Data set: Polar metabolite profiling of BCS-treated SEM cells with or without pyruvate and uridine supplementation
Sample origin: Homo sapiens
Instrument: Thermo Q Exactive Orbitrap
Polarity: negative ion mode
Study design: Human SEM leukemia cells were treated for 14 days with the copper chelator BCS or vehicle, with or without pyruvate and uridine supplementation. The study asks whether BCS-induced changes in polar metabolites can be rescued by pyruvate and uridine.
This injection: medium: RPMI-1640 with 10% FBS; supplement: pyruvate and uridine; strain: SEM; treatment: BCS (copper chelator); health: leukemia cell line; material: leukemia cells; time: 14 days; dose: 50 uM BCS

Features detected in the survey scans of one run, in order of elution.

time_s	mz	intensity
524	92.025	6.2e4
524	348.075	6.2e4
524	269.212	6.1e4
524	382.034	6.0e4
524	221.082	5.4e4
526	212.002	6.2e5
526	138.015	4.3e5
526	203.020	3.1e5
526	239.060	2.6e5
526	364.069	2.0e5
526	137.007	1.7e5
526	277.974	1.1e5
526	135.032	8.2e4
526	281.015	7.9e4
526	348.029	7.0e4
526	155.072	6.1e4
527	448.019	4.4e5
527	430.009	4.3e5
527	382.067	2.9e5
527	395.047	7.3e4
527	112.988	1.1e6
527	119.035	6.3e5
527	220.179	2.7e5
527	197.979	1.0e5
527	279.233	7.9e4
527	545.080	7.9e4
527	351.038	7.5e4
527	353.090	7.2e4
527	379.015	7.1e4
527	523.099	7.1e4
527	413.057	7.0e4
529	88.040	1.0e6
529	401.058	6.6e5
529	163.074	5.4e5
529	332.076	4.4e5
529	154.062	2.6e5
529	435.078	2.0e5
529	281.249	1.9e5
529	419.068	1.9e5
529	158.127	1.2e5
529	165.049	9.5e4
529	399.043	7.1e4
529	242.176	7.0e4
529	201.077	6.5e4
529	123.902	6.0e4
529	145.087	5.7e4
530	347.026	5.8e5
530	408.060	4.6e5
530	151.040	2.3e5
530	265.056	2.2e5
530	187.098	1.3e5
530	448.122	1.2e5
530	254.015	1.2e5
530	144.030	1.1e5
530	161.046	9.9e4
530	219.015	9.6e4
530	335.079	8.8e4
530	135.045	7.8e4
530	292.072	7.8e4
530	430.112	7.5e4
530	299.044	7.4e4
530	387.018	6.8e4
530	303.035	6.0e4
530	386.123	5.7e4
532	242.080	1.0e5
532	112.988	1.2e6
532	439.149	1.1e6
532	171.006	9.0e5
532	71.014	5.5e5
532	318.096	5.3e5
532	87.045	4.2e5
532	92.047	3.3e5
532	245.030	2.9e5
532	256.096	2.2e5
532	233.030	2.2e5
532	185.155	1.5e5
532	130.999	1.4e5
532	197.977	1.3e5
532	458.903	9.4e4
532	167.038	7.7e4
532	159.103	7.3e4
532	249.171	7.1e4
532	288.918	6.2e4
532	460.901	5.8e4
532	224.028	5.5e4
533	349.059	9.7e5
533	348.062	3.1e5
533	101.061	3.0e5
533	341.073	2.6e5
533	339.058	1.6e5
533	432.025	1.6e5
533	219.071	1.4e5
533	389.034	1.1e5
533	327.034	8.1e4
533	397.062	8.1e4
533	269.248	8.1e4
533	471.025	7.3e4
533	506.096	6.6e4
533	291.160	6.2e4
533	461.075	6.2e4
533	336.327	5.7e4
533	276.016	5.7e4
533	254.034	5.6e4
533	309.171	5.4e4
535	390.049	3.6e5
535	372.031	9.7e4
535	383.986	8.9e4
535	365.036	1.2e6
535	391.033	1.1e6
535	664.119	9.3e5
535	392.052	5.6e5
535	357.027	3.0e5
535	392.064	2.8e5
535	390.036	2.7e5
535	74.991	2.1e5
535	278.998	2.0e5
535	347.043	2.0e5
535	389.053	1.9e5
535	615.183	1.8e5
535	356.031	1.1e5
535	419.010	1.1e5
535	241.145	1.0e5
535	279.233	9.9e4
535	313.037	9.0e4
535	529.085	8.8e4
535	520.035	8.5e4
535	425.086	8.2e4
535	567.031	7.9e4
535	263.041	7.8e4
536	432.128	5.0e5
536	381.110	1.2e5
536	607.939	7.4e4
536	557.143	7.0e4
536	102.020	6.9e5
536	361.022	2.5e5
536	284.268	2.2e5
536	333.068	2.0e5
536	608.161	1.9e5
536	381.981	1.9e5
536	407.063	1.8e5
536	286.919	1.6e5
536	321.014	1.6e5
538	362.052	6.4e4
538	331.556	4.1e5
538	665.122	3.6e5
539	489.069	1.3e5
539	454.157	1.1e5
539	501.216	9.4e4
539	354.996	6.4e4
539	533.058	3.8e5
539	249.150	3.6e5
539	514.017	3.1e5
539	499.051	2.8e5
541	182.009	1.2e6
541	271.004	9.4e5
541	249.022	8.2e5
541	126.003	8.2e5
542	521.036	7.6e4
542	498.042	5.7e4
542	353.993	8.6e5
543	351.116	9.7e4
544	322.022	8.6e5
544	456.086	6.3e5
545	417.046	5.9e4
545	73.029	9.8e5
545	386.113	4.8e5
545	392.064	4.3e5
546	351.103	2.5e5
546	487.201	8.9e4
546	471.070	7.2e4
546	452.982	6.9e4
546	390.048	6.0e4
546	534.077	5.8e4
546	409.042	5.7e4
546	254.004	5.4e4
547	361.048	1.3e6
547	257.981	1.1e6
547	157.014	1.1e6
547	565.037	7.4e5
547	570.998	5.9e5
547	350.050	5.7e5
547	543.060	4.0e5
548	539.024	7.9e4
548	506.038	6.3e4
548	229.976	1.2e6
548	407.012	5.3e5
549	522.087	4.8e5
549	259.986	8.0e4
549	478.068	5.6e4
550	354.065	6.4e5
550	390.036	3.4e5
551	393.013	9.0e5
551	346.057	6.1e5
553	334.076	7.7e5
553	176.090	7.7e5
554	174.996	8.1e5
554	175.966	6.9e5
554	362.037	3.8e5
554	540.053	2.9e5
555	662.104	2.0e5
